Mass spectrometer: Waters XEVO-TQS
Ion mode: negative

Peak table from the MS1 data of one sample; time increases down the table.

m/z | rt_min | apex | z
392.692 | 6.53 | 4.2e6 | -
393.076 | 6.56 | 6.8e6 | -
409.979 | 6.56 | 6.0e6 | -
409.851 | 6.56 | 5.6e6 | -
410.363 | 6.56 | 4.3e6 | -
168.838 | 6.59 | 9.8e6 | -
169.158 | 6.59 | 8.5e6 | -
169.030 | 6.59 | 8.2e6 | -
169.351 | 6.59 | 4.5e6 | -
168.966 | 6.63 | 8.8e6 | -
168.646 | 6.63 | 8.8e6 | -
168.774 | 6.63 | 7.8e6 | -
316.947 | 6.63 | 2.1e6 | -
316.499 | 6.63 | 1.7e6 | -
62.211 | 6.66 | 7.5e6 | -
168.582 | 6.66 | 7.2e6 | -
169.094 | 6.70 | 9.0e6 | -
136.243 | 6.70 | 3.8e6 | -
342.238 | 6.73 | 9.1e6 | -
366.889 | 6.73 | 9.1e6 | -
469.587 | 6.73 | 8.9e6 | -
341.918 | 6.73 | 8.2e6 | -
342.367 | 6.73 | 8.1e6 | -
341.726 | 6.73 | 8.1e6 | -
423.937 | 6.73 | 7.7e6 | -
423.809 | 6.73 | 7.4e6 | -
342.302 | 6.73 | 7.2e6 | -
424.449 | 6.73 | 4.9e6 | -
352.931 | 6.73 | 3.8e6 | -
407.226 | 6.73 | 3.7e6 | -
424.065 | 6.76 | 9.7e6 | -
423.873 | 6.76 | 7.1e6 | -
423.745 | 6.76 | 6.5e6 | -
424.001 | 6.76 | 6.2e6 | -
136.051 | 6.76 | 4.9e6 | -
135.987 | 6.76 | 4.3e6 | -
176.779 | 6.76 | 3.8e6 | -
424.513 | 6.76 | 3.6e6 | -
176.202 | 6.76 | 3.5e6 | -
158.656 | 6.76 | 3.3e6 | -
